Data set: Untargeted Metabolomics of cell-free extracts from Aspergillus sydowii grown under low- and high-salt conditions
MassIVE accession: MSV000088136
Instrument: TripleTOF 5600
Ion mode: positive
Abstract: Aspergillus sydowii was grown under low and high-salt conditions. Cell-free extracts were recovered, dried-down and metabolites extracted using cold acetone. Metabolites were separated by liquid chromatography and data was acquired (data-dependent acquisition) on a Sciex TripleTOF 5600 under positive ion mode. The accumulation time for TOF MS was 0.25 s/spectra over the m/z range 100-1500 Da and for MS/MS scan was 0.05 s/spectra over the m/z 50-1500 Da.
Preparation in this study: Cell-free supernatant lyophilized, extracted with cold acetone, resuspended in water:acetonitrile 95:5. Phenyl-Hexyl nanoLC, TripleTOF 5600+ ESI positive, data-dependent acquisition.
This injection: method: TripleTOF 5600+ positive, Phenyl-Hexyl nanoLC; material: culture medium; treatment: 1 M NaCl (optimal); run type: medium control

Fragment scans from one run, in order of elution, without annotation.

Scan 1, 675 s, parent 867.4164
268.129 (4)
323.135 (5)
408.190 (3)
414.197 (17)
426.234 (6)
436.180 (4)
436.212 (4)
493.228 (5)
511.246 (100)
567.270 (4)
568.274 (40)
606.278 (5)
624.299 (13)
697.317 (10)
792.381 (9)
815.356 (4)
849.410 (6)
867.416 (77)

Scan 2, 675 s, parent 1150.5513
471.221 (38)
472.197 (7)
472.228 (20)
509.239 (14)
651.342 (7)
679.327 (6)
679.364 (9)
680.315 (5)
680.351 (8)
809.337 (6)
809.374 (10)
810.373 (35)
810.411 (6)
867.393 (8)
979.427 (12)
979.477 (14)
980.453 (100)
1150.547 (84)

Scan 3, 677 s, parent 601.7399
227.139 (26)
301.152 (20)
409.150 (27)
450.115 (22)
465.671 (28)
466.169 (21)
471.218 (22)
479.670 (22)
486.699 (17)
495.192 (17)
506.183 (39)
509.207 (24)
516.680 (25)
517.188 (48)
522.214 (35)
550.730 (100)
551.232 (30)
564.722 (37)

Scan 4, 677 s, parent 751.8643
213.100 (12)
272.127 (12)
446.202 (25)
485.268 (27)
495.251 (16)
513.259 (22)
576.782 (15)
585.782 (100)
586.284 (52)
624.784 (10)
658.298 (81)
659.278 (10)
659.308 (10)
666.796 (13)
666.828 (11)
670.824 (12)
671.330 (12)
751.864 (16)

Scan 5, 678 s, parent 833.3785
260.126 (31)
300.127 (17)
317.144 (19)
381.030 (22)
429.168 (17)
446.205 (19)
513.281 (16)
585.784 (34)
586.286 (51)
622.295 (27)
658.285 (19)
658.312 (17)
659.274 (17)
679.289 (21)
744.283 (21)
745.300 (45)
752.367 (16)
833.387 (100)

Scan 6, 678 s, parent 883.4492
242.114 (13)
259.138 (7)
313.188 (17)
341.182 (33)
398.204 (9)
428.175 (11)
454.266 (14)
511.293 (8)
513.267 (7)
527.252 (11)
541.267 (27)
584.306 (92)
595.311 (8)
612.336 (18)
622.313 (8)
640.328 (100)
697.349 (41)
883.446 (91)

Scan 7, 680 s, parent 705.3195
143.079 (3)
171.075 (15)
188.102 (16)
231.109 (3)
260.122 (100)
290.148 (12)
299.136 (6)
318.147 (24)
375.163 (7)
401.175 (3)
407.189 (11)
418.207 (41)
431.188 (3)
446.202 (54)
531.254 (5)
559.250 (5)
577.258 (88)
669.311 (3)

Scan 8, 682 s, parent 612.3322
169.133 (3)
197.128 (2)
268.128 (2)
272.160 (14)
329.182 (3)
339.201 (12)
367.195 (17)
442.230 (100)
612.330 (3)

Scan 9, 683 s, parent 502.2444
86.096 (42)
143.114 (92)
171.074 (46)
213.100 (50)
254.110 (42)
272.123 (56)
274.109 (49)
343.161 (42)
382.172 (100)
391.198 (77)
400.179 (48)
401.185 (65)
445.890 (45)
446.204 (49)
447.213 (47)
485.264 (65)
486.262 (66)
495.238 (45)

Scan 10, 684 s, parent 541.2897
70.066 (15)
155.084 (15)
226.122 (15)
227.131 (12)
229.155 (30)
244.133 (18)
256.128 (11)
286.173 (35)
301.149 (20)
315.090 (12)
341.213 (12)
381.191 (12)
396.203 (19)
408.237 (11)
438.253 (14)
469.220 (11)
509.243 (25)
541.294 (100)

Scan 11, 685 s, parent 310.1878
123.117 (49)
143.095 (65)
184.134 (21)
190.125 (24)
193.136 (18)
202.107 (100)
223.822 (31)
227.144 (18)
243.139 (17)
244.120 (19)
245.149 (54)
246.157 (15)
262.135 (30)
273.160 (34)
276.833 (51)
277.165 (13)
284.190 (17)
302.195 (72)

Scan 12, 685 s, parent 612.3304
169.132 (3)
268.128 (2)
272.159 (16)
329.179 (3)
339.200 (10)
367.199 (16)
442.229 (100)
612.327 (4)

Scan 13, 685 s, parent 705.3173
171.078 (14)
188.102 (17)
260.124 (100)
290.152 (7)
299.133 (10)
318.143 (26)
375.169 (9)
407.199 (7)
418.209 (50)
446.206 (58)
488.209 (6)
559.267 (5)
577.250 (53)
577.274 (24)
577.303 (5)
616.261 (6)
687.287 (7)
705.321 (18)

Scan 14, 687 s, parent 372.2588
73.048 (5)
89.060 (3)
133.086 (10)
177.111 (6)
221.138 (2)
266.997 (17)
267.998 (42)
269.980 (2)
282.044 (6)
283.174 (2)
286.008 (3)
326.056 (25)
327.201 (62)
331.060 (2)
355.071 (3)
356.068 (100)
372.258 (25)

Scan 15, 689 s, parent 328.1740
101.073 (11)
116.070 (19)
129.066 (15)
133.090 (7)
134.089 (15)
155.080 (5)
169.135 (7)
171.076 (20)
173.091 (10)
197.125 (7)
200.118 (5)
242.140 (13)
282.049 (8)
286.138 (100)
292.073 (7)
293.173 (9)
316.213 (31)
325.176 (9)

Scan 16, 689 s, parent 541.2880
70.071 (16)
157.098 (16)
171.072 (42)
226.114 (19)
226.126 (19)
226.141 (19)
244.117 (16)
244.134 (62)
301.127 (45)
301.153 (46)
301.166 (34)
310.202 (34)
341.180 (36)
396.205 (13)
400.218 (100)
444.295 (41)
537.260 (60)
541.287 (30)

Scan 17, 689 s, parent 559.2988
156.085 (9)
171.072 (12)
189.092 (36)
244.129 (11)
258.112 (20)
276.116 (100)
276.140 (13)
353.178 (10)
360.124 (10)
389.195 (17)
395.676 (25)
396.657 (8)
416.160 (11)
454.272 (12)
473.190 (12)
481.188 (31)
481.687 (34)
559.293 (8)

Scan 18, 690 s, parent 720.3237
86.063 (4)
171.075 (11)
205.083 (4)
254.111 (4)
318.129 (100)
410.195 (6)
430.192 (5)
510.225 (4)
522.284 (4)
528.272 (4)
548.248 (4)
566.239 (5)
596.290 (5)
596.315 (7)
605.251 (4)
635.319 (10)
653.318 (8)
696.378 (6)

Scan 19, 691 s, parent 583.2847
70.066 (97)
155.079 (31)
187.114 (49)
189.097 (34)
244.133 (32)
245.097 (37)
256.132 (55)
286.140 (56)
316.213 (100)
339.195 (35)
342.133 (52)
357.153 (53)
383.241 (55)
481.259 (34)
495.226 (35)
497.772 (42)
511.334 (49)
535.244 (43)

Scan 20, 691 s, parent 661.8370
171.076 (8)
187.069 (9)
189.086 (27)
228.105 (9)
286.140 (54)
343.168 (8)
347.155 (10)
375.154 (23)
456.210 (12)
488.232 (13)
493.243 (10)
510.261 (10)
545.270 (10)
550.256 (18)
553.260 (100)
554.260 (10)
610.281 (41)
610.309 (8)

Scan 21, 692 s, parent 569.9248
70.066 (100)
127.086 (31)
244.132 (43)
268.129 (52)
367.188 (33)
400.684 (82)
424.212 (35)
436.182 (29)
464.696 (29)
477.242 (34)
493.224 (38)
512.219 (28)
517.888 (66)
518.228 (83)
527.230 (38)
533.232 (63)
535.240 (33)
550.261 (30)

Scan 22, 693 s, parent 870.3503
268.132 (18)
382.211 (19)
493.247 (18)
511.254 (44)
606.175 (18)
624.270 (26)
735.225 (24)
754.779 (21)
770.802 (23)
778.385 (40)
783.311 (21)
792.307 (100)
792.796 (31)
792.826 (21)
820.808 (18)
824.366 (18)
830.266 (36)
832.298 (39)

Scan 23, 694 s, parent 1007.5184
339.165 (4)
438.226 (5)
481.239 (4)
495.261 (4)
509.233 (13)
580.304 (8)
584.304 (3)
608.299 (32)
647.307 (4)
665.298 (9)
665.329 (10)
681.356 (36)
764.359 (6)
764.398 (8)
821.412 (6)
851.422 (100)
852.432 (6)
1007.512 (44)

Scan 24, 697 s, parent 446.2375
123.118 (3)
145.051 (3)
147.065 (5)
202.108 (21)
206.101 (2)
246.135 (18)
284.182 (3)
285.179 (5)
325.994 (4)
334.723 (3)
335.226 (9)
341.004 (3)
341.020 (6)
342.020 (24)
377.182 (3)
412.947 (5)
430.087 (7)
446.238 (100)

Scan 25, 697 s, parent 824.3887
155.077 (18)
171.074 (42)
244.119 (22)
318.132 (63)
325.177 (20)
396.187 (42)
397.196 (27)
452.208 (29)
452.223 (36)
453.220 (32)
454.215 (19)
598.783 (27)
653.330 (42)
654.312 (73)
677.307 (32)
683.822 (100)
684.331 (28)
711.333 (23)

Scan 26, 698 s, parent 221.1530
57.072 (4)
111.078 (13)
133.100 (4)
137.096 (6)
151.076 (5)
153.088 (15)
161.098 (6)
163.109 (5)
165.092 (22)
175.060 (6)
175.151 (24)
193.156 (28)
203.060 (5)
203.108 (5)
203.139 (10)
203.178 (4)
206.162 (8)
221.153 (100)

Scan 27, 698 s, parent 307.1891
72.083 (3)
81.075 (4)
123.121 (6)
127.085 (4)
130.088 (18)
143.094 (13)
145.054 (9)
202.106 (20)
202.119 (5)
207.135 (48)
215.062 (5)
217.144 (8)
243.133 (6)
245.149 (6)
261.129 (4)
261.147 (4)
289.128 (3)
307.193 (100)

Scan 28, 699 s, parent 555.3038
102.090 (2)
127.087 (4)
187.077 (6)
215.139 (37)
272.173 (6)
353.136 (7)
367.195 (2)
385.206 (100)

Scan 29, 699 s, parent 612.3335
70.066 (13)
229.152 (23)
286.165 (26)
327.148 (11)
327.175 (14)
348.158 (13)
366.178 (25)
384.180 (23)
414.223 (18)
463.239 (11)
466.265 (18)
484.262 (29)
484.286 (24)
535.248 (22)
541.291 (15)
550.271 (10)
594.335 (25)
612.342 (100)

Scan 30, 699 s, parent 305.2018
123.114 (21)
123.122 (18)
143.094 (21)
145.047 (28)
189.076 (25)
189.126 (38)
202.108 (100)
203.112 (33)
227.139 (20)
245.149 (55)
246.137 (55)
246.156 (17)
251.182 (23)
271.836 (32)
284.183 (30)
285.176 (17)
302.195 (27)
305.201 (87)

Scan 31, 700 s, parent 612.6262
70.066 (52)
229.162 (30)
268.128 (26)
269.154 (19)
286.147 (25)
297.164 (20)
317.154 (28)
354.175 (19)
412.170 (18)
414.192 (61)
519.751 (100)
520.227 (20)
535.245 (65)
550.267 (30)
584.270 (26)
590.269 (19)
592.258 (32)
604.341 (22)

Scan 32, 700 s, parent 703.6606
70.067 (34)
224.114 (29)
268.131 (46)
317.144 (55)
384.152 (42)
396.184 (53)
414.197 (47)
414.210 (48)
481.217 (54)
535.224 (30)
535.250 (100)
542.229 (30)
552.236 (49)
592.264 (60)
609.257 (94)
665.290 (30)
681.294 (51)
681.328 (60)

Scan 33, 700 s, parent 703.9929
70.066 (51)
155.080 (36)
268.123 (74)
317.140 (45)
345.150 (43)
381.176 (31)
414.196 (100)
438.195 (43)
483.215 (36)
535.241 (73)
535.266 (44)
584.269 (38)
609.248 (30)
627.263 (53)
634.239 (34)
663.295 (32)
667.331 (39)
682.325 (43)

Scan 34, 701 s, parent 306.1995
145.039 (2)
174.089 (2)
184.137 (4)
190.127 (4)
202.102 (6)
218.025 (3)
219.178 (11)
246.132 (11)
260.151 (2)
264.122 (5)
265.157 (28)
269.901 (4)
278.171 (11)
284.186 (6)
288.119 (12)
288.177 (4)
302.207 (6)
306.199 (100)

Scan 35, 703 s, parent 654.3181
169.132 (36)
215.140 (56)
254.148 (41)
263.142 (46)
272.161 (58)
337.192 (70)
365.184 (54)
383.201 (68)
412.220 (51)
440.231 (38)
468.278 (44)
482.246 (37)
496.272 (100)
523.248 (38)
552.256 (52)
574.291 (40)
618.331 (37)
636.344 (37)

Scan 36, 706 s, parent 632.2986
70.067 (65)
260.130 (54)
268.127 (100)
357.174 (55)
414.201 (34)
437.214 (52)
470.187 (35)
527.251 (40)
535.227 (33)
535.247 (89)
535.272 (53)
550.255 (34)
590.297 (36)
593.253 (43)
599.375 (34)
612.308 (40)
624.293 (84)
625.293 (48)

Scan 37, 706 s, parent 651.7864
70.068 (10)
159.079 (12)
171.078 (10)
187.073 (9)
268.126 (16)
318.136 (11)
357.164 (11)
473.717 (16)
535.257 (16)
537.257 (11)
549.750 (14)
558.262 (18)
558.753 (100)
559.239 (11)
559.254 (22)
585.265 (17)
586.240 (10)
651.791 (15)

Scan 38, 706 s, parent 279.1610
86.097 (12)
149.022 (100)
166.079 (3)
205.084 (12)
262.125 (4)

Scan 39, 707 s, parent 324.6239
85.067 (11)
123.116 (35)
143.094 (38)
145.049 (13)
184.132 (14)
193.137 (25)
202.108 (100)
227.139 (21)
228.118 (12)
245.147 (31)
246.148 (14)
284.186 (21)
284.689 (28)
284.852 (14)
285.176 (14)
285.193 (18)
302.199 (54)
317.880 (12)

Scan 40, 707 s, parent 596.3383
127.087 (3)
155.079 (8)
197.129 (3)
226.157 (7)
240.176 (4)
254.145 (11)
272.160 (26)
311.168 (4)
322.215 (4)
325.183 (3)
325.194 (8)
329.180 (31)
379.249 (4)
436.299 (4)
493.304 (5)
493.329 (9)
521.302 (22)
596.335 (100)

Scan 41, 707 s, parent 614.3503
189.088 (41)
197.163 (6)
211.149 (7)
214.120 (5)
225.159 (11)
270.178 (7)
285.197 (11)
299.207 (22)
313.187 (44)
324.227 (12)
324.245 (7)
327.203 (44)
380.265 (5)
381.237 (8)
381.256 (9)
398.276 (100)
426.269 (92)
599.404 (7)

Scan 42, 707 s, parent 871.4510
189.085 (11)
272.119 (15)
343.156 (12)
400.179 (14)
467.267 (16)
485.252 (14)
485.273 (34)
495.265 (30)
513.257 (63)
542.287 (13)
552.276 (39)
570.294 (34)
655.378 (80)
665.356 (94)
683.366 (100)
701.337 (42)
701.368 (17)
871.450 (18)

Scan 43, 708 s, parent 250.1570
123.116 (15)
143.094 (45)
145.050 (15)
145.965 (8)
158.007 (8)
158.972 (14)
159.064 (16)
171.128 (8)
176.092 (8)
184.133 (17)
198.146 (15)
200.130 (59)
202.106 (100)
204.007 (20)
208.084 (9)
216.123 (45)
232.139 (7)
245.150 (10)

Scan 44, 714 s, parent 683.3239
187.106 (49)
270.139 (33)
325.153 (47)
357.173 (61)
454.200 (34)
454.228 (100)
455.226 (45)
493.249 (43)
511.262 (60)
513.256 (82)
517.256 (98)
517.745 (35)
521.240 (68)
539.271 (30)
598.309 (37)
598.803 (36)
640.284 (40)
668.346 (34)

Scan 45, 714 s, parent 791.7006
70.067 (51)
171.079 (58)
189.084 (38)
211.106 (41)
226.122 (63)
242.111 (51)
244.133 (61)
286.148 (45)
339.160 (56)
458.210 (52)
511.248 (38)
545.771 (58)
578.266 (47)
747.348 (100)
775.364 (40)
776.343 (55)
784.361 (45)
791.695 (45)

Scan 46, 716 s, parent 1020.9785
244.126 (26)
301.152 (27)
351.208 (13)
396.203 (13)
408.222 (17)
497.266 (17)
580.287 (12)
651.343 (100)
652.347 (22)
667.339 (28)
811.336 (16)
822.385 (15)
890.367 (26)
890.420 (16)
892.455 (47)
893.446 (14)
908.396 (26)
908.431 (16)

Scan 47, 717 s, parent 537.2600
169.131 (11)
173.094 (26)
266.113 (29)
268.142 (10)
281.050 (34)
282.053 (12)
309.157 (13)
337.186 (83)
365.179 (54)
383.230 (18)
394.212 (20)
415.031 (22)
422.202 (76)
422.231 (13)
480.277 (15)
519.204 (19)
519.268 (11)
537.253 (100)

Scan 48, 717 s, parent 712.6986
70.068 (28)
183.146 (24)
313.150 (21)
325.150 (32)
331.161 (47)
396.201 (19)
414.213 (31)
414.239 (100)
451.233 (23)
485.259 (20)
506.241 (18)
512.273 (19)
542.292 (76)
564.270 (30)
621.300 (51)
641.357 (57)
645.834 (77)
646.336 (76)

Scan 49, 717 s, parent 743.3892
171.081 (10)
228.133 (9)
285.195 (10)
299.203 (10)
313.184 (16)
318.128 (100)
324.227 (9)
327.205 (37)
381.259 (8)
398.276 (54)
426.268 (48)
431.214 (9)
472.229 (11)
527.287 (8)
537.252 (12)
537.277 (8)
587.291 (12)
743.397 (11)

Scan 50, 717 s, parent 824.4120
127.085 (41)
128.093 (32)
155.082 (47)
268.127 (46)
285.150 (92)
394.164 (24)
424.208 (25)
451.228 (100)
496.783 (27)
555.284 (57)
612.310 (38)
612.342 (60)
671.308 (16)
681.236 (16)
761.362 (34)
771.349 (68)
800.372 (52)
824.405 (52)

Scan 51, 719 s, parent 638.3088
155.082 (5)
171.075 (7)
187.105 (36)
244.130 (9)
268.127 (5)
282.136 (4)
311.166 (6)
339.180 (4)
339.206 (6)
357.175 (100)
395.180 (6)
424.217 (11)
452.233 (7)
467.227 (5)
509.270 (7)
519.148 (5)
600.392 (9)
620.311 (5)

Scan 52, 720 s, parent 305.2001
102.094 (28)
123.117 (50)
143.094 (27)
189.131 (19)
193.139 (100)
202.109 (56)
203.106 (14)
227.132 (14)
228.111 (10)
245.151 (35)
246.140 (17)
251.182 (12)
259.226 (17)
265.161 (22)
271.835 (26)
302.206 (36)
303.191 (18)
305.201 (79)

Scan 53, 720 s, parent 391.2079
102.092 (9)
149.024 (13)
152.141 (10)
167.038 (4)
168.143 (3)
205.093 (3)
263.143 (3)
279.159 (3)
285.175 (4)
286.169 (6)
302.190 (8)
314.197 (100)
314.229 (4)
317.134 (3)
330.197 (8)
369.154 (7)
373.191 (5)
391.206 (36)

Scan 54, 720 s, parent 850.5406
84.083 (1)
123.119 (1)
202.105 (1)
284.182 (4)
285.165 (1)
285.190 (2)
327.218 (2)
485.263 (6)
485.300 (3)
567.357 (11)
568.363 (3)
650.447 (2)
728.408 (3)
768.418 (1)
768.441 (9)
768.473 (27)
794.520 (1)
850.542 (100)

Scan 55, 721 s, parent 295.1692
123.117 (40)
143.095 (42)
145.049 (12)
159.065 (12)
184.134 (13)
190.125 (15)
193.139 (26)
202.108 (100)
203.111 (11)
216.123 (63)
223.823 (24)
227.139 (17)
228.124 (7)
245.150 (37)
250.155 (33)
261.834 (16)
284.185 (9)
291.195 (11)

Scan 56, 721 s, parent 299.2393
87.046 (10)
88.050 (7)
123.117 (15)
143.093 (10)
145.054 (9)
193.138 (13)
202.104 (21)
243.146 (6)
245.154 (5)
246.134 (10)
257.244 (8)
259.185 (6)
267.011 (7)
281.049 (17)
282.160 (15)
282.171 (5)
283.047 (100)
284.199 (5)

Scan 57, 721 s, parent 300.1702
62.062 (2)
81.072 (3)
86.098 (5)
102.092 (26)
123.117 (28)
159.065 (16)
176.090 (5)
184.170 (2)
193.140 (100)
202.108 (27)
206.147 (5)
216.124 (95)
234.178 (9)
242.139 (3)
284.185 (3)
298.201 (3)

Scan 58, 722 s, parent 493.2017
120.083 (5)
177.097 (4)
188.114 (3)
189.086 (8)
369.140 (5)
369.147 (6)
376.169 (3)
385.164 (14)
391.154 (9)
426.253 (4)
455.690 (3)
464.681 (4)
471.189 (35)
471.246 (4)
471.679 (6)
484.179 (11)
485.246 (3)
493.206 (100)

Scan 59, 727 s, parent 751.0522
70.066 (21)
183.148 (14)
268.124 (19)
414.234 (96)
415.229 (13)
493.232 (24)
542.290 (38)
550.259 (12)
597.313 (19)
641.362 (56)
645.839 (100)
646.336 (58)
661.332 (13)
679.289 (16)
718.312 (12)
718.347 (42)
719.362 (13)
736.334 (56)

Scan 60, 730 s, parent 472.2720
87.046 (3)
89.060 (3)
131.069 (3)
133.086 (7)
151.097 (3)
155.073 (5)
177.111 (2)
195.121 (3)
211.144 (27)
212.147 (25)
243.129 (4)
261.124 (35)
262.128 (39)
302.170 (2)
305.162 (7)
367.194 (6)
411.221 (5)
455.250 (100)

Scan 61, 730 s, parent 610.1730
177.101 (11)
215.139 (14)
261.128 (10)
286.038 (18)
311.214 (9)
314.032 (22)
315.041 (31)
316.056 (15)
350.040 (10)
357.053 (13)
368.227 (14)
396.231 (27)
399.081 (16)
400.199 (9)
400.716 (16)
483.092 (66)
531.150 (22)
574.157 (100)

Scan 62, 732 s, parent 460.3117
89.061 (9)
133.086 (25)
177.112 (19)
216.123 (3)
217.127 (2)
221.138 (6)
265.166 (4)
283.175 (2)
309.197 (3)
327.206 (4)
371.220 (3)
371.235 (2)
415.251 (100)
442.180 (2)
460.310 (74)

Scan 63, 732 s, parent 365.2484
123.117 (30)
143.095 (24)
145.048 (19)
184.132 (13)
193.139 (25)
202.107 (100)
203.113 (15)
227.138 (11)
228.125 (11)
245.150 (25)
284.188 (27)
284.685 (28)
285.185 (39)
302.196 (34)
303.203 (11)
324.222 (13)
334.727 (15)
345.238 (21)

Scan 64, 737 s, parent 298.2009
159.064 (6)
166.162 (2)
216.122 (72)
240.155 (3)
266.027 (6)
280.004 (2)
280.108 (3)
281.057 (6)
282.050 (100)
298.201 (71)

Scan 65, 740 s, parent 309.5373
102.092 (11)
123.117 (43)
143.094 (35)
145.050 (14)
165.108 (14)
184.132 (14)
193.138 (21)
202.108 (100)
216.124 (21)
227.138 (19)
238.163 (28)
245.150 (24)
246.135 (26)
250.156 (11)
272.166 (15)
284.186 (16)
285.188 (14)
302.195 (53)

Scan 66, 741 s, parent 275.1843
81.071 (11)
102.091 (11)
123.117 (40)
143.094 (29)
145.047 (18)
162.076 (10)
184.135 (6)
190.124 (7)
193.138 (36)
202.106 (100)
203.110 (8)
223.822 (9)
227.138 (13)
238.914 (28)
239.163 (6)
243.146 (15)
245.148 (20)
259.928 (8)

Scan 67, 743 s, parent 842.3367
226.003 (7)
256.002 (12)
282.067 (3)
300.074 (26)
360.146 (3)
404.137 (6)
422.062 (15)
448.127 (100)
466.137 (28)
614.185 (3)
632.207 (5)

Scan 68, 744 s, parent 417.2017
123.117 (6)
124.120 (6)
159.065 (7)
160.067 (3)
176.090 (4)
177.096 (2)
202.108 (4)
207.062 (49)
216.122 (100)
217.126 (97)
242.141 (4)
243.141 (5)
285.189 (4)
299.204 (4)
380.755 (2)
399.183 (2)

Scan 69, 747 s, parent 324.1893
102.091 (8)
120.058 (25)
123.117 (29)
143.093 (10)
145.049 (9)
193.137 (5)
193.145 (6)
202.116 (100)
216.124 (5)
227.141 (6)
228.122 (5)
243.151 (7)
246.135 (25)
283.036 (10)
302.196 (5)
306.071 (7)
320.162 (15)
324.187 (78)

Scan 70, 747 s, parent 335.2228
123.116 (35)
142.123 (40)
143.092 (30)
171.127 (23)
184.134 (17)
202.109 (100)
203.108 (16)
207.070 (15)
207.083 (13)
258.170 (42)
284.187 (34)
285.183 (31)
286.182 (19)
298.704 (39)
298.950 (32)
302.197 (21)
313.212 (15)
324.226 (30)

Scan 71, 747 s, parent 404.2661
123.117 (32)
143.095 (25)
145.049 (13)
184.134 (19)
202.108 (100)
203.110 (14)
216.123 (29)
227.138 (12)
245.147 (20)
250.157 (14)
284.184 (27)
284.685 (32)
285.184 (52)
324.215 (17)
327.226 (12)
334.728 (12)
385.236 (13)
404.262 (15)

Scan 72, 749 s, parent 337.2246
81.072 (9)
123.117 (34)
143.095 (31)
145.049 (18)
184.134 (12)
193.139 (12)
202.107 (100)
203.111 (17)
216.124 (22)
227.138 (14)
228.129 (11)
245.151 (21)
250.156 (10)
284.185 (22)
284.685 (18)
285.186 (26)
302.197 (21)
324.220 (12)

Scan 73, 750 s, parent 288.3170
81.072 (10)
123.117 (43)
143.094 (33)
145.050 (19)
156.102 (8)
159.066 (8)
162.077 (8)
184.135 (13)
190.124 (14)
193.139 (11)
202.106 (100)
216.124 (18)
227.137 (14)
243.147 (23)
245.153 (20)
250.155 (15)
271.176 (10)
284.186 (24)

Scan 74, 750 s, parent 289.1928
81.072 (12)
102.091 (10)
123.118 (48)
143.094 (28)
145.049 (20)
184.132 (12)
190.123 (7)
193.139 (20)
202.107 (100)
203.111 (10)
216.123 (23)
227.139 (13)
228.128 (9)
243.146 (14)
245.150 (20)
250.155 (12)
284.187 (20)
285.183 (12)
